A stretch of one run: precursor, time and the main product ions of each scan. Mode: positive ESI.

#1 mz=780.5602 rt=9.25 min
peak_list <- data.frame(mz = c(146.0071, 146.9842, 183.0904, 184.0793, 232.9134, 339.3015, 361.2792, 439.2108, 558.8986, 597.5488, 637.5663, 721.4967, 778.4422, 780.5502),
  intensity = c(352, 866, 358, 999, 450, 393, 543, 485, 416, 375, 572, 757, 439, 745))

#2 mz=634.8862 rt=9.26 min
peak_list <- data.frame(mz = c(146.9802, 158.9652, 226.9538, 294.9471, 341.3023, 357.3479, 360.8440, 360.8931, 413.2684, 418.8176, 428.8061, 474.9118, 482.8119, 495.4366),
  intensity = c(95, 180, 999, 127, 82, 77, 77, 88, 82, 95, 128, 82, 77, 75))

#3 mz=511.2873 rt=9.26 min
peak_list <- data.frame(mz = c(132.9884, 142.9402, 229.9929, 254.2864, 259.2904, 282.3139, 283.1181, 286.3117, 315.9480, 317.2015, 418.0522, 467.1759, 492.5401, 509.3568),
  intensity = c(428, 999, 319, 639, 319, 442, 306, 367, 333, 313, 340, 448, 326, 313))

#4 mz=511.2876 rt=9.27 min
peak_list <- data.frame(mz = c(123.0464, 135.1268, 142.9400, 183.9666, 220.9417, 254.2864, 258.3009, 282.3206, 283.3185, 287.3176, 294.9427, 416.9177, 478.3312, 494.5583),
  intensity = c(232, 182, 999, 163, 163, 163, 228, 232, 167, 167, 178, 205, 163, 285))

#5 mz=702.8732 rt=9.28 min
peak_list <- data.frame(mz = c(143.0094, 158.9668, 184.0752, 185.0778, 226.9556, 279.0242, 279.2703, 294.9361, 339.3022, 347.1919, 362.9330, 524.8795, 563.5435, 564.5256),
  intensity = c(184, 411, 990, 184, 999, 202, 187, 171, 252, 184, 367, 184, 202, 174))

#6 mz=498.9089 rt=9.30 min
peak_list <- data.frame(mz = c(90.9773, 158.9674, 159.9707, 162.9445, 181.1995, 195.1004, 224.9234, 226.9530, 226.9936, 249.1021, 300.8784, 322.8623, 425.1995, 497.3122),
  intensity = c(211, 999, 172, 185, 289, 202, 190, 284, 254, 220, 202, 297, 181, 271))

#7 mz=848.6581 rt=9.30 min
peak_list <- data.frame(mz = c(184.0748, 185.0778, 232.9177, 398.2399, 404.9265, 639.3317, 695.7834, 704.7891, 721.5015, 744.8742, 780.5632, 781.5605, 789.5864, 790.5759),
  intensity = c(453, 186, 186, 171, 177, 171, 174, 204, 348, 183, 999, 327, 393, 237))

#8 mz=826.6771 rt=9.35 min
peak_list <- data.frame(mz = c(184.0761, 185.0788, 186.0782, 226.9515, 434.8968, 604.2935, 692.1345, 713.7624, 756.4940, 782.5065, 822.6339, 823.6465, 824.6432, 826.6661),
  intensity = c(999, 160, 58, 84, 57, 57, 58, 72, 59, 65, 56, 92, 60, 92))

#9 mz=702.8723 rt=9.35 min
peak_list <- data.frame(mz = c(125.0022, 157.1240, 184.0756, 226.9552, 227.9602, 294.9448, 336.9411, 350.3176, 362.9316, 363.9236, 563.5580, 636.8733, 640.4543, 643.3738),
  intensity = c(110, 86, 999, 844, 110, 171, 94, 87, 210, 89, 102, 100, 116, 97))

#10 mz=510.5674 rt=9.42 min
peak_list <- data.frame(mz = c(129.9852, 170.9671, 240.9219, 254.2863, 254.9056, 258.2801, 280.9156, 282.3250, 283.3258, 286.3016, 372.1824, 441.2880, 504.7946, 510.5648),
  intensity = c(244, 226, 222, 462, 200, 253, 222, 249, 213, 284, 218, 209, 213, 999))

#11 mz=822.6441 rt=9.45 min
peak_list <- data.frame(mz = c(166.0612, 184.0754, 185.0750, 345.2330, 366.9067, 540.8804, 582.8630, 611.5607, 647.7933, 754.5317, 763.5546, 797.6381, 820.6473, 822.6404),
  intensity = c(110, 999, 170, 100, 149, 120, 100, 127, 104, 108, 106, 102, 185, 172))

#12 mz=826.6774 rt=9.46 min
peak_list <- data.frame(mz = c(158.9679, 184.0767, 185.0803, 226.9468, 362.9389, 652.8329, 681.0739, 708.4713, 721.4982, 823.3910, 823.4823, 823.6229, 824.6227, 826.6792),
  intensity = c(85, 999, 129, 99, 112, 85, 93, 84, 117, 85, 105, 85, 105, 106))

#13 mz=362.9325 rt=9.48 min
peak_list <- data.frame(mz = c(144.9389, 158.9636, 226.9538, 227.9632, 232.0590, 233.1608, 268.2887, 300.9060, 302.1259, 344.2427),
  intensity = c(628, 999, 286, 428, 609, 362, 409, 419, 409, 362))

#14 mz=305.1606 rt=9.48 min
peak_list <- data.frame(mz = c(91.0570, 158.9604, 212.2500, 213.2562, 290.1838, 305.1597),
  intensity = c(408, 207, 515, 352, 295, 999))

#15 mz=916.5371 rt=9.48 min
peak_list <- data.frame(mz = c(146.9827, 184.0773, 200.9591, 226.9522, 597.4946, 694.8493, 721.4824, 725.2665, 780.5578, 781.5684, 796.5272, 848.5531, 848.6531, 849.6295),
  intensity = c(268, 146, 204, 156, 148, 140, 143, 162, 999, 615, 151, 164, 230, 178))

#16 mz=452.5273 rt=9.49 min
peak_list <- data.frame(mz = c(140.9629, 149.1233, 204.9255, 254.0611, 314.2311, 414.2360, 422.8308, 452.5230),
  intensity = c(88, 88, 102, 87, 104, 37, 98, 999))

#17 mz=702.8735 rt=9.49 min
peak_list <- data.frame(mz = c(158.9640, 184.0754, 200.9507, 225.2608, 226.9530, 227.9632, 288.9071, 293.1715, 338.2831, 339.2961, 362.9356, 434.9002, 564.2419, 700.3896),
  intensity = c(121, 999, 133, 117, 749, 264, 119, 128, 128, 170, 367, 133, 121, 135))

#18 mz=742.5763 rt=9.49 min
peak_list <- data.frame(mz = c(184.0759, 200.9551, 226.9501, 265.9597, 281.2927, 336.9360, 355.2930, 564.7905, 603.5381, 613.2352, 681.4810, 683.4948, 740.5495, 742.5802),
  intensity = c(999, 265, 278, 199, 130, 539, 126, 134, 430, 140, 251, 148, 168, 193))

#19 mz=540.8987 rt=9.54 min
peak_list <- data.frame(mz = c(129.9888, 135.0027, 200.9572, 226.9448, 271.0995, 282.2816, 310.9342, 329.0099, 337.1713, 465.2508, 482.5408, 538.4578, 538.5784, 539.2662),
  intensity = c(314, 340, 999, 143, 129, 205, 126, 135, 135, 138, 140, 194, 166, 138))

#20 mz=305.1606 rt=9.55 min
peak_list <- data.frame(mz = c(91.0703, 136.1118, 149.0237, 203.8500, 212.2373, 213.2446, 215.1232, 290.1872, 303.1923, 303.2166, 305.1617),
  intensity = c(562, 392, 488, 289, 999, 303, 488, 400, 340, 511, 999))

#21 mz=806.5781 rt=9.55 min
peak_list <- data.frame(mz = c(95.9349, 168.9978, 183.0877, 184.0730, 226.9482, 265.9727, 420.8892, 487.4188, 568.3623, 623.5099, 650.8513, 747.5019, 748.4932, 806.5753),
  intensity = c(369, 326, 315, 818, 518, 363, 342, 331, 433, 539, 305, 347, 652, 999))

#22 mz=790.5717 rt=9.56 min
peak_list <- data.frame(mz = c(106.9700, 184.0747, 185.0757, 226.9598, 337.0690, 520.9974, 605.5583, 606.5561, 607.5562, 658.7653, 731.5089, 735.5328, 788.5381, 788.6022),
  intensity = c(183, 876, 317, 288, 211, 188, 999, 422, 231, 231, 248, 345, 294, 245))

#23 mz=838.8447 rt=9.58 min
peak_list <- data.frame(mz = c(184.0750, 207.9996, 226.9551, 362.9272, 362.9621, 430.9172, 431.9125, 498.9025, 566.9026, 721.4802, 725.2933, 768.6013, 768.6478, 776.5186),
  intensity = c(999, 274, 398, 748, 244, 859, 204, 204, 287, 204, 204, 247, 244, 267))

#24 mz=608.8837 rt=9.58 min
peak_list <- data.frame(mz = c(200.9540, 201.1002, 201.9619, 221.0748, 226.9535, 235.1372, 240.9281, 270.9781, 295.0555, 335.1826, 336.9232, 336.9533, 509.2445, 605.4169),
  intensity = c(999, 145, 159, 148, 148, 165, 157, 140, 142, 151, 242, 196, 148, 182))

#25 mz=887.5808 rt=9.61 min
peak_list <- data.frame(mz = c(158.9604, 226.9532, 283.0201, 304.0766, 476.9438, 531.0804, 650.8209, 696.3400, 739.7610, 782.5677, 788.5585, 884.5554, 885.5695, 887.5773),
  intensity = c(272, 486, 431, 286, 245, 263, 232, 345, 295, 268, 245, 277, 232, 999))

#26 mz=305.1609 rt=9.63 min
peak_list <- data.frame(mz = c(91.0532, 91.0665, 212.2423, 214.2513, 227.8160, 274.1028, 275.1581, 305.1627),
  intensity = c(480, 163, 999, 307, 375, 480, 615, 423))

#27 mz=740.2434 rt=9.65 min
peak_list <- data.frame(mz = c(98.9841, 127.1465, 158.9654, 184.0737, 200.9507, 226.9554, 310.9482, 378.9085, 681.4872, 682.4980, 683.5058, 699.2149, 701.2333, 702.2260),
  intensity = c(328, 318, 318, 487, 293, 999, 308, 303, 597, 303, 318, 790, 353, 353))

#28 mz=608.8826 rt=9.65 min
peak_list <- data.frame(mz = c(54.0194, 129.9898, 132.9907, 200.9506, 226.9502, 227.9662, 261.1522, 269.9897, 270.9803, 282.3248, 283.2621, 312.8779, 334.9494, 336.9288),
  intensity = c(313, 392, 411, 999, 783, 346, 313, 405, 333, 372, 411, 366, 346, 483))

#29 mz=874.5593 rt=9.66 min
peak_list <- data.frame(mz = c(184.0748, 184.1044, 352.8925, 357.2088, 362.9300, 376.8967, 437.2295, 747.4744, 806.5707, 807.5809, 808.5795, 808.6757, 809.5702, 872.6467),
  intensity = c(413, 265, 280, 326, 265, 270, 290, 280, 999, 352, 331, 270, 311, 632))

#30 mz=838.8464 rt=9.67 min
peak_list <- data.frame(mz = c(184.0754, 226.9503, 242.9278, 294.9505, 362.9340, 430.9226, 485.2639, 498.9071, 552.8316, 719.2814, 747.4828, 768.6031, 769.6069, 835.5198),
  intensity = c(668, 830, 415, 487, 999, 694, 422, 571, 435, 467, 448, 739, 454, 402))

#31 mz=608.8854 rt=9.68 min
peak_list <- data.frame(mz = c(132.9861, 135.0181, 137.0584, 158.9684, 172.1219, 200.9550, 223.1332, 243.9400, 282.3180, 307.1487, 336.9338, 407.1457, 474.8468, 556.8538),
  intensity = c(196, 240, 284, 231, 253, 999, 209, 262, 209, 249, 366, 205, 253, 201))

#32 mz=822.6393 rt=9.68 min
peak_list <- data.frame(mz = c(184.0769, 208.0110, 376.9354, 467.2948, 502.9050, 507.3286, 598.8363, 615.5735, 629.2921, 737.7596, 759.4949, 766.5553, 782.5677, 822.6491),
  intensity = c(999, 233, 185, 170, 170, 176, 151, 157, 170, 154, 164, 154, 154, 430))

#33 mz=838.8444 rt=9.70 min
peak_list <- data.frame(mz = c(129.9943, 184.0740, 226.9510, 346.8731, 362.9318, 430.9192, 498.9288, 527.3262, 557.7653, 658.7704, 661.8183, 709.5311, 768.6155, 834.6119),
  intensity = c(225, 447, 655, 208, 760, 999, 211, 198, 205, 205, 239, 372, 218, 245))

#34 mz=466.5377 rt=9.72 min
peak_list <- data.frame(mz = c(108.0803, 129.9852, 134.9395, 153.0544, 158.9654, 181.0816, 226.9577, 271.1125, 279.2703, 308.9196, 401.2720, 460.8228, 462.7815, 466.5399),
  intensity = c(103, 54, 54, 52, 56, 55, 52, 56, 59, 75, 66, 65, 70, 999))

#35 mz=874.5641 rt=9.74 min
peak_list <- data.frame(mz = c(146.9802, 176.0686, 184.0704, 226.9546, 265.9662, 294.9632, 362.9300, 747.4877, 748.5154, 761.7604, 806.5715, 807.5889, 808.5844, 810.6181),
  intensity = c(355, 381, 723, 539, 361, 355, 394, 519, 545, 394, 999, 539, 532, 532))

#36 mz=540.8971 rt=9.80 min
peak_list <- data.frame(mz = c(129.9906, 135.0033, 200.9550, 248.1387, 363.3320, 374.2086, 407.9010, 411.2158, 415.3466, 504.8081, 508.8135, 520.5342, 537.5945, 538.5995),
  intensity = c(134, 159, 999, 131, 139, 161, 131, 121, 119, 131, 172, 119, 154, 129))

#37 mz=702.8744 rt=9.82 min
peak_list <- data.frame(mz = c(150.1385, 158.9656, 184.0725, 226.9536, 264.2707, 265.2689, 280.2889, 337.2791, 339.2933, 340.2999, 362.9311, 520.5164, 588.9473, 682.5757),
  intensity = c(228, 190, 298, 999, 445, 253, 147, 320, 215, 226, 569, 187, 153, 158))

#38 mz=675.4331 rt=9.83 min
peak_list <- data.frame(mz = c(135.0204, 158.9656, 184.0777, 197.9769, 200.9540, 226.9529, 232.9117, 265.9630, 300.9233, 314.1465, 336.9265, 385.1869, 401.9194, 675.4274),
  intensity = c(225, 333, 425, 275, 995, 595, 287, 287, 233, 225, 291, 216, 320, 999))

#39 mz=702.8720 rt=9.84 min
peak_list <- data.frame(mz = c(123.1171, 158.9635, 184.0760, 226.9543, 264.2699, 313.2723, 337.2780, 339.2926, 340.2953, 362.9315, 364.2596, 430.9253, 520.5187, 521.5225),
  intensity = c(220, 192, 316, 999, 899, 210, 218, 741, 487, 230, 214, 206, 442, 178))

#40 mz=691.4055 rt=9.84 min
peak_list <- data.frame(mz = c(106.9515, 129.9898, 184.0758, 216.9269, 244.9825, 280.2789, 285.0469, 323.1807, 337.3211, 352.9000, 422.8594, 526.2468, 529.8199, 691.4066),
  intensity = c(229, 221, 217, 233, 217, 205, 281, 217, 213, 297, 321, 273, 229, 999))

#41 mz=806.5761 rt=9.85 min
peak_list <- data.frame(mz = c(109.1090, 129.9898, 146.9865, 226.9567, 273.2632, 602.5238, 623.5124, 624.5126, 625.5035, 747.5020, 748.5192, 749.5020, 751.5401, 806.5802),
  intensity = c(130, 139, 233, 233, 170, 133, 202, 124, 149, 780, 124, 250, 210, 999))

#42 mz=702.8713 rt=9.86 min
peak_list <- data.frame(mz = c(185.0805, 226.9530, 227.9552, 264.2734, 265.2691, 282.2950, 294.9451, 337.2741, 339.2932, 340.2959, 362.9333, 364.2706, 430.9179, 520.5119),
  intensity = c(110, 999, 123, 548, 186, 104, 198, 111, 434, 175, 496, 173, 200, 110))

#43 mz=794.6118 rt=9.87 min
peak_list <- data.frame(mz = c(146.9851, 160.9716, 184.0747, 202.9899, 369.0331, 466.5462, 605.5525, 606.5521, 613.5112, 640.8170, 735.5405, 736.5516, 737.5493, 794.6172),
  intensity = c(206, 217, 999, 234, 217, 321, 402, 332, 272, 227, 346, 342, 248, 297))

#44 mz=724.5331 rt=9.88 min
peak_list <- data.frame(mz = c(140.9747, 158.9679, 164.0106, 184.0718, 200.9498, 226.9518, 246.0052, 361.2758, 666.4869, 679.4817, 681.4906, 682.4912, 722.5532, 724.5266),
  intensity = c(277, 304, 999, 441, 394, 503, 265, 254, 355, 363, 457, 304, 987, 687))

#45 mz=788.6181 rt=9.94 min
peak_list <- data.frame(mz = c(125.0057, 184.0758, 226.9530, 362.9293, 378.9177, 404.9268, 467.5632, 538.8411, 605.5598, 606.5586, 729.4916, 730.4987, 785.5936, 788.6182),
  intensity = c(93, 999, 154, 126, 87, 81, 89, 81, 280, 105, 116, 101, 119, 146))

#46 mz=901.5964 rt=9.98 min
peak_list <- data.frame(mz = c(226.9518, 422.1313, 431.9357, 498.9541, 515.9130, 582.8823, 697.7587, 734.7679, 752.5089, 767.8728, 768.6038, 833.6771, 898.6936, 901.5965),
  intensity = c(999, 361, 406, 322, 335, 348, 361, 419, 335, 335, 322, 361, 342, 754))

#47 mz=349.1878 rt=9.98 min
peak_list <- data.frame(mz = c(173.0134, 225.1414, 264.2650, 287.1508, 293.1442, 337.1494, 349.1855),
  intensity = c(169, 264, 99, 156, 225, 156, 999))

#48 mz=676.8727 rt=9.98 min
peak_list <- data.frame(mz = c(135.0045, 158.9644, 184.0803, 200.9537, 201.9676, 226.9522, 269.1206, 270.9808, 297.0691, 336.9308, 366.9067, 404.9218, 607.3649, 626.8332),
  intensity = c(523, 707, 489, 999, 442, 795, 421, 714, 517, 748, 428, 571, 408, 387))

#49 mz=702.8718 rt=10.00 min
peak_list <- data.frame(mz = c(125.0079, 158.9642, 184.0741, 226.9534, 294.9406, 305.0004, 337.2784, 339.2951, 340.2943, 341.3157, 362.9273, 364.2637, 548.8194, 561.5214),
  intensity = c(107, 198, 373, 999, 113, 125, 225, 476, 274, 172, 127, 211, 116, 124))

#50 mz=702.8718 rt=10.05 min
peak_list <- data.frame(mz = c(97.0668, 109.1090, 158.9646, 184.0745, 226.9543, 227.9592, 266.2595, 279.2724, 294.9394, 313.2820, 339.2907, 362.9308, 364.2685, 365.2698),
  intensity = c(98, 95, 184, 420, 999, 124, 100, 102, 247, 93, 604, 288, 170, 90))

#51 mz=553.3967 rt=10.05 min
peak_list <- data.frame(mz = c(195.1032, 200.9535, 213.9776, 263.1985, 280.8990, 281.0057, 297.1548, 299.2099, 313.1830, 314.1888, 363.2220, 402.8842, 550.6350, 551.6375),
  intensity = c(382, 308, 320, 308, 297, 354, 303, 348, 999, 480, 285, 285, 817, 856))

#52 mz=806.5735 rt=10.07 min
peak_list <- data.frame(mz = c(146.9827, 184.0739, 226.9531, 265.9679, 313.2758, 337.2749, 361.2789, 449.3768, 623.5042, 747.4942, 748.4884, 751.5237, 762.5463, 806.5698),
  intensity = c(374, 357, 382, 374, 273, 260, 348, 269, 411, 970, 508, 315, 290, 999))

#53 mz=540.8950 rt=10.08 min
peak_list <- data.frame(mz = c(133.9818, 135.0046, 158.9654, 193.0072, 197.9853, 200.9559, 205.0793, 255.2807, 265.9722, 270.9866, 322.8695, 471.2239, 537.6315, 538.6293),
  intensity = c(255, 735, 323, 338, 401, 999, 269, 274, 333, 367, 328, 318, 348, 436))

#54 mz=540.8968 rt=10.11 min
peak_list <- data.frame(mz = c(123.1215, 129.9921, 135.0036, 158.9629, 167.0706, 175.0349, 200.9532, 202.9958, 269.9702, 271.0012, 516.3516, 537.5775, 538.4133, 538.5998),
  intensity = c(266, 352, 576, 228, 180, 180, 999, 210, 195, 236, 217, 374, 262, 340))

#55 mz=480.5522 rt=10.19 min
peak_list <- data.frame(mz = c(140.9558, 158.9604, 162.9415, 207.2053, 217.0805, 221.1340, 228.2698, 242.2861, 270.3136, 277.0663, 303.8511, 348.1865, 461.2800, 480.5538),
  intensity = c(154, 57, 93, 94, 101, 102, 61, 74, 72, 82, 107, 61, 93, 999))

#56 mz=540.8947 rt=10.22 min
peak_list <- data.frame(mz = c(129.9898, 135.0046, 158.9654, 189.0901, 200.9547, 215.0678, 215.0970, 226.9553, 245.0822, 270.9807, 295.9313, 405.0482, 453.2834, 539.3079),
  intensity = c(327, 365, 397, 442, 999, 442, 423, 352, 352, 371, 333, 410, 474, 327))

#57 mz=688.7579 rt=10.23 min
peak_list <- data.frame(mz = c(90.9773, 158.9629, 226.9534, 401.9460, 420.9014, 430.9132, 482.9982, 620.8980, 667.2552, 667.7465, 668.2458, 668.7515, 669.2922, 685.4465),
  intensity = c(500, 738, 999, 460, 666, 484, 507, 460, 650, 507, 634, 706, 460, 571))

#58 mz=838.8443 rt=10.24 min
peak_list <- data.frame(mz = c(158.9663, 162.1402, 226.9534, 227.9542, 239.1582, 362.9296, 378.9318, 430.9195, 441.8819, 498.9120, 559.4069, 768.5671, 770.5906, 836.6539),
  intensity = c(161, 141, 385, 156, 151, 667, 143, 999, 143, 211, 151, 166, 143, 201))

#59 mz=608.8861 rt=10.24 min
peak_list <- data.frame(mz = c(158.9679, 200.9550, 226.9544, 265.9609, 268.9405, 268.9737, 270.9762, 279.1191, 282.3127, 336.9353, 390.8556, 404.9254, 464.1826, 606.3929),
  intensity = c(278, 999, 372, 156, 232, 239, 317, 213, 245, 203, 213, 159, 166, 281))

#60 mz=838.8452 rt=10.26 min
peak_list <- data.frame(mz = c(106.9659, 183.1039, 226.9558, 362.9334, 363.9317, 430.9204, 498.9071, 499.9074, 689.7230, 703.4622, 704.4623, 754.5084, 835.6212, 836.6077),
  intensity = c(181, 138, 709, 557, 143, 999, 218, 184, 140, 160, 235, 145, 143, 186))

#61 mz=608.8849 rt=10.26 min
peak_list <- data.frame(mz = c(147.1226, 158.9666, 200.9554, 226.9534, 235.1342, 270.9801, 271.2059, 279.1162, 298.1299, 300.8957, 336.9378, 338.8434, 438.1164, 520.5905),
  intensity = c(215, 403, 999, 388, 258, 377, 207, 473, 265, 223, 277, 296, 246, 273))

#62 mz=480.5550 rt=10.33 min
peak_list <- data.frame(mz = c(106.9515, 162.9383, 219.0937, 232.9299, 240.9157, 242.2830, 256.3065, 298.8813, 307.1696, 396.0784, 449.2460, 478.2051, 478.3428, 480.5540),
  intensity = c(27, 25, 26, 26, 28, 56, 31, 28, 26, 26, 28, 24, 23, 999))

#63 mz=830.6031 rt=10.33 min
peak_list <- data.frame(mz = c(150.1288, 151.1335, 158.9650, 179.1106, 200.9495, 208.0110, 226.9567, 227.9632, 294.9376, 383.2092, 422.8963, 534.8387, 680.7571, 826.6717),
  intensity = c(999, 265, 355, 207, 282, 210, 338, 224, 220, 200, 207, 203, 227, 258))

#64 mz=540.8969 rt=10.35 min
peak_list <- data.frame(mz = c(123.0398, 129.9882, 150.1263, 158.9668, 180.0761, 200.9536, 201.9631, 226.9549, 265.9699, 267.9694, 270.9821, 322.8731, 336.9312, 499.4032),
  intensity = c(152, 228, 188, 217, 194, 999, 165, 452, 322, 152, 324, 152, 651, 157))

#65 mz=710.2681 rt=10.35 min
peak_list <- data.frame(mz = c(158.9638, 162.0465, 226.9540, 265.9727, 295.2368, 362.9225, 403.9115, 415.1154, 437.1879, 438.1872, 667.2437, 668.2542, 669.2445, 671.2279),
  intensity = c(152, 169, 350, 129, 177, 136, 140, 127, 146, 125, 999, 167, 576, 175))

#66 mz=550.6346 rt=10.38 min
peak_list <- data.frame(mz = c(158.9629, 225.0578, 226.9457, 242.2768, 243.9556, 298.9216, 308.8567, 393.8832, 405.2405, 421.0443, 443.3180, 508.3557, 548.4138, 550.6351),
  intensity = c(223, 191, 211, 191, 223, 215, 215, 219, 240, 215, 227, 244, 223, 999))

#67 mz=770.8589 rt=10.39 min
peak_list <- data.frame(mz = c(146.9841, 158.9653, 184.0745, 226.9536, 227.9555, 294.9422, 362.9289, 430.9200, 500.9298, 619.8422, 709.5262, 731.5079, 768.6054, 768.7914),
  intensity = c(226, 167, 650, 999, 133, 210, 320, 615, 120, 98, 120, 153, 174, 103))

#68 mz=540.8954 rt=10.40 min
peak_list <- data.frame(mz = c(129.9908, 132.9872, 135.0082, 136.0097, 199.0004, 200.9550, 213.9456, 243.0891, 270.9828, 313.3498, 323.1378, 405.1844, 538.5721, 539.3726),
  intensity = c(320, 198, 226, 160, 176, 999, 166, 163, 160, 179, 185, 195, 173, 170))

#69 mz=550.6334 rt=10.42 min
peak_list <- data.frame(mz = c(175.1034, 179.1026, 191.0657, 200.9530, 208.9507, 213.0267, 247.1303, 266.8693, 313.1807, 328.9016, 352.1788, 413.2604, 415.3506, 550.6312),
  intensity = c(194, 212, 209, 183, 198, 253, 179, 190, 190, 257, 268, 205, 194, 999))

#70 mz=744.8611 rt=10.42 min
peak_list <- data.frame(mz = c(158.9636, 184.0777, 200.9551, 223.1005, 226.9528, 256.9656, 291.9529, 294.9359, 336.9311, 362.9346, 404.9160, 469.9201, 605.5339, 741.4617),
  intensity = c(387, 999, 615, 211, 217, 207, 211, 279, 955, 275, 292, 200, 214, 235))

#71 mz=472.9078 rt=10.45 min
peak_list <- data.frame(mz = c(123.0442, 129.9891, 135.0065, 140.1441, 151.1718, 158.9662, 159.9682, 162.0490, 181.0897, 200.9522, 245.9522, 375.2873, 471.1937, 471.3231),
  intensity = c(290, 358, 999, 358, 466, 472, 270, 338, 364, 655, 310, 310, 243, 364))

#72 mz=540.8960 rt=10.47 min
peak_list <- data.frame(mz = c(129.9896, 132.9861, 135.0059, 158.9673, 176.0633, 200.9536, 230.9265, 237.1036, 265.9695, 270.9789, 335.1753, 391.2610, 483.2887, 538.6017),
  intensity = c(320, 295, 814, 460, 250, 999, 240, 260, 530, 430, 340, 255, 245, 350))

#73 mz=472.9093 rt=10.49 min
peak_list <- data.frame(mz = c(129.9921, 132.9838, 135.0047, 158.9637, 172.1169, 197.9789, 200.9525, 207.0993, 270.9833, 278.2701, 295.0863, 403.2878, 470.4164, 471.3354),
  intensity = c(415, 187, 411, 301, 187, 533, 999, 191, 275, 195, 206, 184, 364, 419))

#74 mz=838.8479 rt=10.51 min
peak_list <- data.frame(mz = c(213.1168, 226.9524, 265.9630, 294.9403, 362.9291, 363.1500, 363.9380, 406.9811, 430.9182, 496.8270, 498.9084, 568.9318, 673.2797, 836.0463),
  intensity = c(108, 999, 121, 252, 246, 104, 157, 119, 742, 108, 311, 112, 102, 136))

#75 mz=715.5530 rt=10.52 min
peak_list <- data.frame(mz = c(119.0874, 174.9551, 184.0834, 209.0802, 226.9564, 242.9277, 307.9514, 310.9237, 403.0880, 419.1190, 466.8620, 574.8810, 647.5635, 648.5674),
  intensity = c(300, 305, 738, 354, 546, 394, 290, 305, 290, 379, 290, 354, 999, 635))

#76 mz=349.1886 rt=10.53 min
peak_list <- data.frame(mz = c(123.1016, 211.0300, 214.9773, 217.0541, 236.1240, 293.1477, 347.1697, 349.1860),
  intensity = c(424, 291, 285, 449, 234, 322, 158, 999))

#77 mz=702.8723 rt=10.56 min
peak_list <- data.frame(mz = c(117.0913, 123.0442, 158.9671, 184.0725, 226.9537, 227.9533, 279.2712, 294.9423, 320.1325, 339.2932, 340.3031, 362.9333, 430.9143, 578.7670),
  intensity = c(62, 53, 165, 53, 999, 88, 105, 190, 56, 136, 80, 292, 94, 50))

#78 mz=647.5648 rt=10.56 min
peak_list <- data.frame(mz = c(107.9665, 137.0561, 158.9688, 174.9375, 200.9554, 226.9561, 239.9716, 243.9463, 265.9655, 308.9021, 423.8873, 480.5799, 608.4269, 647.5631),
  intensity = c(118, 127, 184, 107, 253, 391, 222, 121, 110, 184, 105, 110, 125, 999))

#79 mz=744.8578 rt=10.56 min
peak_list <- data.frame(mz = c(120.0907, 200.9579, 226.9515, 268.9705, 317.9109, 333.9683, 336.9345, 356.1451, 362.9382, 401.9395, 404.9251, 410.0503, 430.9200, 472.9054),
  intensity = c(392, 714, 606, 380, 363, 482, 999, 369, 380, 434, 619, 380, 428, 523))

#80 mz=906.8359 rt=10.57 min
peak_list <- data.frame(mz = c(226.9593, 270.9782, 326.0620, 362.9345, 430.9198, 431.9207, 498.1320, 498.9055, 514.9146, 515.3618, 546.8071, 566.8995, 634.8787, 722.7872),
  intensity = c(893, 270, 279, 872, 790, 311, 328, 999, 250, 242, 233, 618, 323, 258))

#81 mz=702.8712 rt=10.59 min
peak_list <- data.frame(mz = c(135.1129, 158.9637, 184.0801, 226.9535, 227.9569, 294.9413, 299.1376, 339.2968, 340.2935, 362.9287, 363.9273, 383.2871, 430.9190, 476.4311),
  intensity = c(63, 156, 95, 999, 66, 107, 65, 134, 65, 251, 78, 64, 101, 65))

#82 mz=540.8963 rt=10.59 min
peak_list <- data.frame(mz = c(129.9875, 200.9538, 226.9568, 265.9682, 266.1221, 269.9669, 270.9843, 301.1132, 336.9305, 339.1439, 365.1552, 482.5277, 510.3500, 539.2617),
  intensity = c(176, 999, 278, 414, 196, 145, 298, 159, 179, 185, 165, 153, 167, 210))

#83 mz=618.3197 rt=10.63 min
peak_list <- data.frame(mz = c(209.0773, 239.9683, 254.0897, 315.0610, 317.0516, 333.0749, 335.0718, 521.2325, 522.2305, 523.2297, 524.2307, 577.3020, 579.2851, 615.5883),
  intensity = c(100, 110, 103, 113, 170, 248, 192, 999, 355, 291, 280, 137, 115, 119))

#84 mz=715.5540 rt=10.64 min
peak_list <- data.frame(mz = c(158.9622, 184.0855, 200.9578, 228.1345, 242.9278, 265.9695, 306.3052, 375.9392, 420.8647, 538.8596, 647.5663, 648.5669, 649.5759, 650.5736),
  intensity = c(116, 131, 118, 112, 146, 109, 123, 123, 140, 138, 999, 292, 168, 148))

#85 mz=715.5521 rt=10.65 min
peak_list <- data.frame(mz = c(107.9645, 150.1312, 176.9703, 239.9560, 360.9536, 398.8766, 446.0038, 446.9079, 448.8580, 645.4199, 646.0774, 647.5616, 647.6769, 648.5681),
  intensity = c(115, 148, 136, 122, 115, 225, 117, 120, 120, 115, 120, 999, 163, 554))

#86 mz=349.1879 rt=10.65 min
peak_list <- data.frame(mz = c(112.1125, 138.0271, 165.9074, 184.1044, 240.0578, 329.1652, 343.2243, 349.1884),
  intensity = c(205, 201, 51, 218, 51, 179, 77, 999))

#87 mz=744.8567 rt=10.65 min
peak_list <- data.frame(mz = c(164.0133, 184.0745, 185.0832, 200.9533, 226.9535, 242.9244, 336.9295, 362.9296, 401.9261, 404.9243, 443.9400, 469.9460, 563.5568, 742.4158),
  intensity = c(177, 597, 175, 236, 999, 149, 487, 149, 155, 200, 172, 155, 205, 177))

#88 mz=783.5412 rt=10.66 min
peak_list <- data.frame(mz = c(125.0013, 184.0745, 208.0053, 226.9582, 336.9265, 362.9322, 404.9441, 488.8391, 534.8425, 647.5632, 648.5742, 649.5690, 670.8342, 781.5425),
  intensity = c(160, 443, 158, 300, 160, 170, 153, 170, 168, 999, 323, 270, 148, 315))

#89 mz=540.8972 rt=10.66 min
peak_list <- data.frame(mz = c(129.9943, 135.0054, 137.0585, 158.9604, 179.1053, 200.9547, 204.0660, 226.9493, 265.9695, 270.9804, 282.3217, 296.9044, 366.8914, 539.3855),
  intensity = c(182, 369, 235, 209, 201, 999, 254, 228, 471, 311, 216, 205, 247, 266))

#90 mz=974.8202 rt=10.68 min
peak_list <- data.frame(mz = c(135.0042, 226.9548, 294.9518, 362.9278, 428.9051, 430.9178, 542.7983, 566.8999, 600.8738, 634.8777, 638.8719, 677.4639, 838.7877, 896.8264),
  intensity = c(282, 738, 316, 257, 232, 417, 261, 999, 236, 409, 320, 240, 282, 261))

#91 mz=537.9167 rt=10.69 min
peak_list <- data.frame(mz = c(132.9884, 197.9741, 200.9564, 226.9512, 265.9641, 266.9701, 302.2228, 333.9559, 336.9262, 404.9175, 472.2657, 499.3988, 504.8215, 535.2576),
  intensity = c(244, 218, 999, 340, 340, 186, 233, 218, 286, 422, 190, 215, 193, 183))

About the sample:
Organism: Homo sapiens
Instrument: maXis
Preparation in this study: Sputum extracted sequentially with ethyl acetate then methanol, dried and redissolved in methanol. Bruker maXis qTOF, water/acetonitrile gradient with 0.1% formic acid, 840 s run, positive ion data-dependent MS/MS.
Extract: ethyl acetate then methanol
Material: sputum
Method: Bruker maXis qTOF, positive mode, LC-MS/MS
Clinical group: cystic fibrosis
Dataset: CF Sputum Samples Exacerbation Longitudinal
